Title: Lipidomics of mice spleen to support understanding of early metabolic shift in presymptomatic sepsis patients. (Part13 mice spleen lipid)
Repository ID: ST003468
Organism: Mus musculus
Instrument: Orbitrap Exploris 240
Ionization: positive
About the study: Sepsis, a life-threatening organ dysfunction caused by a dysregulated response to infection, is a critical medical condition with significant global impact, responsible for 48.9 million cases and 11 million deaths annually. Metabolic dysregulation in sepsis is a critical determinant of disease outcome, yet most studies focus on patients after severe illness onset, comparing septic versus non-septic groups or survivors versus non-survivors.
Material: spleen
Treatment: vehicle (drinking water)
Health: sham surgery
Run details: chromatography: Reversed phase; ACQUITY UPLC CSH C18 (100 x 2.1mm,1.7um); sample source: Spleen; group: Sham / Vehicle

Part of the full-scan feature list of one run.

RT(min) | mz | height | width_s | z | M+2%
9.16 | 822.536 | 3.0e5 | 7 | - | -
9.16 | 238.099 | 2.8e5 | 9 | - | -
9.16 | 354.285 | 1.8e5 | 8 | - | -
9.17 | 753.547 | 1.5e6 | 10 | 2 | -
9.17 | 203.086 | 9.3e5 | 10 | - | -
9.17 | 841.527 | 7.2e5 | 10 | 1 | -
9.17 | 1480.120 | 5.5e5 | 6 | - | -
9.17 | 1128.816 | 4.8e5 | 7 | - | -
9.17 | 702.213 | 4.6e5 | 37 | - | -
9.17 | 792.624 | 4.5e5 | 13 | - | -
9.17 | 893.540 | 4.4e5 | 14 | - | -
9.17 | 919.526 | 3.0e5 | 10 | - | -
9.17 | 1157.788 | 2.9e5 | 5 | - | -
9.17 | 870.483 | 2.9e5 | 5 | - | -
9.17 | 816.510 | 2.8e5 | 7 | - | -
9.18 | 807.661 | 8.6e5 | 10 | 1 | -
9.18 | 1112.339 | 6.9e5 | 7 | 2 | -
9.18 | 787.537 | 6.8e5 | 7 | - | -
9.18 | 890.530 | 6.4e5 | 13 | 1 | -
9.18 | 1120.321 | 6.2e5 | 7 | 2 | -
9.18 | 1154.322 | 2.8e5 | 8 | 2 | -
9.18 | 368.425 | 2.5e5 | 18 | - | -
9.18 | 331.248 | 2.0e5 | 10 | - | -
9.18 | 350.254 | 2.0e5 | 6 | - | -
9.19 | 1148.333 | 4.7e5 | 4 | - | -
9.19 | 1480.619 | 4.4e5 | 5 | - | -
9.19 | 1123.332 | 3.4e5 | 7 | 1 | -
9.19 | 770.561 | 3.2e5 | 7 | - | -
9.19 | 451.741 | 2.9e5 | 12 | - | -
9.19 | 1185.304 | 2.7e5 | 5 | - | -
9.20 | 819.524 | 8.2e5 | 10 | - | -
9.20 | 1146.328 | 7.2e5 | 8 | - | -
9.20 | 858.599 | 2.9e5 | 8 | - | -
9.20 | 474.402 | 2.9e5 | 7 | - | -
9.20 | 222.112 | 2.9e5 | 76 | - | -
9.20 | 452.395 | 2.1e5 | 5 | - | -
9.21 | 838.625 | 7.6e5 | 15 | - | -
9.21 | 792.588 | 5.1e5 | 8 | - | -
9.21 | 555.175 | 2.4e5 | 4 | - | -
9.22 | 546.488 | 7.4e5 | 8 | 1 | -
9.22 | 862.554 | 3.8e5 | 10 | 1 | -
9.22 | 892.536 | 3.5e5 | 15 | - | -
9.22 | 512.416 | 2.9e5 | 30 | - | -
9.22 | 732.547 | 2.1e5 | 8 | - | -
9.23 | 490.425 | 1.3e6 | 9 | 1 | -
9.23 | 822.626 | 3.8e5 | 12 | - | -
9.26 | 594.243 | 7.1e5 | 9 | 1 | -
9.26 | 473.399 | 6.4e5 | 9 | - | -
9.26 | 532.473 | 3.4e5 | 9 | 1 | -
9.27 | 518.457 | 7.1e5 | 7 | 1 | -
9.27 | 793.587 | 2.1e5 | 7 | - | -
9.29 | 593.449 | 2.2e5 | 8 | 2 | -
9.29 | 1237.863 | 1.9e5 | 7 | 1 | -
9.30 | 821.205 | 1.8e5 | 10 | - | -
9.32 | 1194.818 | 1.2e6 | 9 | 1 | -
9.32 | 1215.746 | 9.5e5 | 8 | 1 | 34
9.33 | 1222.848 | 4.7e5 | 9 | 1 | 31
9.34 | 776.559 | 1.1e6 | 25 | 1 | -
9.34 | 1199.771 | 3.1e5 | 9 | 1 | -
9.34 | 1236.857 | 2.5e5 | 8 | - | -
9.39 | 862.633 | 9.0e5 | 12 | 1 | 24
9.39 | 840.527 | 2.6e5 | 14 | - | -
9.40 | 760.239 | 7.8e5 | 12 | 1 | -
9.40 | 239.149 | 2.1e5 | 78 | - | -
9.41 | 700.528 | 1.9e6 | 10 | 1 | 15
9.41 | 706.574 | 9.8e5 | 10 | 1 | -
9.41 | 818.640 | 4.1e5 | 10 | - | -
9.41 | 837.218 | 2.6e5 | 8 | 1 | -
9.41 | 902.514 | 1.9e5 | 12 | - | -
9.42 | 800.547 | 5.2e5 | 10 | - | -
9.42 | 974.498 | 1.9e5 | 14 | - | -
9.43 | 726.543 | 2.0e6 | 10 | - | -
9.43 | 850.557 | 5.9e5 | 12 | 1 | -
9.43 | 944.539 | 3.4e5 | 12 | - | -
9.43 | 771.573 | 2.9e5 | 7 | 2 | -
9.44 | 834.219 | 8.7e5 | 8 | 1 | 63
9.44 | 764.598 | 8.3e5 | 14 | - | -
9.44 | 399.770 | 6.0e5 | 12 | - | -
9.44 | 919.557 | 3.0e5 | 12 | - | -
9.44 | 867.543 | 2.9e5 | 13 | - | -
9.45 | 844.537 | 9.8e5 | 13 | 1 | -
9.45 | 1104.171 | 7.8e5 | 12 | - | -
9.45 | 758.623 | 4.4e5 | 9 | 1 | -
9.45 | 916.549 | 4.0e5 | 13 | - | -
9.45 | 813.551 | 2.2e5 | 12 | 2 | -
9.45 | 801.546 | 1.8e5 | 7 | - | -
9.45 | 731.541 | 1.8e5 | 12 | - | -
9.46 | 798.541 | 2.4e6 | 11 | 1 | -
9.46 | 727.546 | 9.0e5 | 12 | 1 | -
9.46 | 819.637 | 3.4e5 | 8 | - | -
9.46 | 1160.233 | 2.0e5 | 16 | - | -
9.46 | 980.516 | 1.9e5 | 16 | - | -
9.46 | 896.498 | 1.8e5 | 18 | - | -
9.47 | 1107.169 | 6.2e5 | 10 | 1 | -
9.47 | 783.067 | 4.2e5 | 7 | - | -
9.47 | 772.577 | 2.4e5 | 8 | - | -
9.47 | 1185.858 | 2.3e5 | 7 | 1 | -
9.47 | 1132.202 | 2.2e5 | 11 | - | -
9.47 | 853.252 | 2.0e5 | 48 | - | -
9.48 | 757.621 | 8.5e5 | 9 | - | -
9.48 | 1105.170 | 7.8e5 | 12 | - | -
9.48 | 865.267 | 3.8e5 | 8 | - | -
9.48 | 629.195 | 2.9e5 | 24 | - | -
9.48 | 920.561 | 2.4e5 | 14 | - | -
9.50 | 912.528 | 4.9e5 | 14 | 1 | -
9.50 | 1161.235 | 3.3e5 | 7 | - | -
9.50 | 833.673 | 3.3e5 | 14 | 1 | -
9.50 | 917.551 | 2.3e5 | 13 | - | -
9.50 | 227.175 | 2.1e5 | 7 | - | -
9.50 | 828.555 | 1.9e5 | 12 | - | -
9.51 | 760.657 | 1.1e6 | 16 | 1 | -
9.51 | 874.343 | 8.6e5 | 10 | - | -
9.51 | 891.211 | 7.6e5 | 10 | - | -
9.51 | 761.679 | 6.3e5 | 14 | - | -
9.51 | 893.213 | 5.2e5 | 11 | - | -
9.51 | 798.598 | 4.3e5 | 11 | 1 | -
9.51 | 864.264 | 4.2e5 | 8 | - | -
9.51 | 969.300 | 4.0e5 | 11 | - | -
9.51 | 839.211 | 3.0e5 | 11 | 1 | 68
9.51 | 804.489 | 2.2e5 | 68 | - | -
9.51 | 758.222 | 1.9e5 | 14 | - | -
9.52 | 956.280 | 9.5e5 | 9 | 1 | 34
9.52 | 955.283 | 9.2e5 | 12 | - | -
9.52 | 741.193 | 5.7e5 | 7 | - | -
9.52 | 779.559 | 5.3e5 | 10 | 2 | -
9.52 | 802.162 | 4.2e5 | 10 | 1 | -
9.52 | 299.062 | 3.8e5 | 12 | - | -
9.52 | 845.291 | 2.8e5 | 10 | - | -
9.52 | 908.241 | 2.5e5 | 3 | 1 | -
9.52 | 880.533 | 2.4e5 | 18 | 1 | -
9.52 | 238.099 | 2.4e5 | 19 | - | -
9.52 | 948.179 | 2.3e5 | 10 | - | -
9.52 | 984.240 | 2.1e5 | 8 | 1 | 69
9.52 | 359.029 | 1.9e5 | 11 | - | -
9.53 | 860.326 | 6.4e5 | 9 | - | -
9.53 | 742.196 | 4.4e5 | 8 | 1 | -
9.53 | 400.272 | 3.0e5 | 9 | - | -
9.54 | 861.331 | 5.7e5 | 7 | - | -
9.54 | 859.306 | 3.9e5 | 10 | - | -
9.54 | 355.070 | 3.2e5 | 8 | - | -
9.54 | 866.267 | 3.1e5 | 9 | 1 | -
9.54 | 690.263 | 2.9e5 | 9 | - | -
9.54 | 863.325 | 2.1e5 | 8 | - | -
9.55 | 762.547 | 5.7e5 | 9 | - | -
9.55 | 968.294 | 4.3e5 | 11 | - | -
9.55 | 825.274 | 4.0e5 | 9 | - | -
9.55 | 819.178 | 3.9e5 | 9 | 1 | 54
9.55 | 933.202 | 2.9e5 | 7 | 1 | -
9.55 | 730.538 | 2.7e5 | 12 | - | -
9.55 | 947.181 | 2.6e5 | 11 | - | -
9.55 | 558.422 | 2.1e5 | 16 | - | -
9.56 | 983.312 | 1.1e6 | 11 | 1 | 51
9.56 | 982.312 | 1.1e6 | 11 | - | -
9.56 | 224.128 | 9.7e5 | 403 | - | -
9.56 | 875.344 | 7.4e5 | 10 | 1 | 44
9.56 | 801.160 | 5.0e5 | 10 | - | -
9.56 | 970.294 | 3.7e5 | 9 | 1 | -
9.56 | 932.203 | 2.7e5 | 7 | - | -
9.56 | 931.201 | 2.4e5 | 12 | - | -
9.56 | 949.179 | 2.2e5 | 9 | 1 | -
9.56 | 774.541 | 1.8e5 | 11 | - | -
9.57 | 954.282 | 1.0e6 | 12 | - | -
9.57 | 783.638 | 9.3e5 | 11 | 1 | -
9.57 | 892.215 | 5.7e5 | 11 | - | -
9.57 | 862.325 | 4.1e5 | 10 | - | -
9.58 | 1001.269 | 5.2e5 | 9 | - | -
9.59 | 1044.202 | 5.7e5 | 14 | 1 | 88
9.59 | 1048.203 | 2.1e5 | 13 | - | -
9.61 | 1000.269 | 4.5e5 | 10 | - | -
9.61 | 936.303 | 2.0e5 | 9 | - | -
9.62 | 763.547 | 2.7e5 | 10 | - | -
9.62 | 937.306 | 2.0e5 | 5 | 1 | -
9.63 | 1002.265 | 4.5e5 | 12 | 1 | 32
9.63 | 754.567 | 3.2e5 | 16 | - | -
9.63 | 1100.267 | 2.0e5 | 11 | 1 | 85
9.64 | 1124.837 | 2.5e5 | 9 | 1 | -
9.65 | 1029.171 | 2.1e5 | 18 | - | -
9.67 | 596.573 | 5.0e5 | 7 | - | -
9.67 | 864.639 | 2.1e5 | 11 | - | -
9.68 | 597.569 | 2.2e5 | 6 | - | -
9.69 | 576.475 | 1.6e6 | 9 | 1 | 11
9.69 | 732.590 | 9.7e5 | 14 | - | -
9.69 | 1098.012 | 8.2e5 | 6 | 1 | 35
9.69 | 582.555 | 2.3e5 | 8 | - | -
9.71 | 236.168 | 2.4e5 | 36 | - | -
9.71 | 777.232 | 2.4e5 | 35 | - | -
9.73 | 597.596 | 3.3e5 | 8 | 1 | -
9.73 | 812.546 | 2.8e5 | 11 | - | -
9.73 | 812.529 | 2.6e5 | 9 | - | -
9.74 | 1106.171 | 1.2e6 | 10 | 1 | 45
9.74 | 733.593 | 4.7e5 | 15 | - | -
9.74 | 1160.232 | 4.3e5 | 8 | 1 | 94
9.74 | 779.576 | 4.2e5 | 10 | - | -
9.74 | 1370.092 | 4.2e5 | 6 | 1 | 44
9.74 | 821.589 | 3.1e5 | 7 | - | -
9.74 | 772.613 | 2.6e5 | 12 | - | -
9.74 | 898.492 | 2.5e5 | 10 | - | -
9.74 | 1028.172 | 2.5e5 | 19 | - | -
9.74 | 1030.171 | 2.4e5 | 20 | - | -
9.74 | 876.504 | 2.0e5 | 10 | - | -
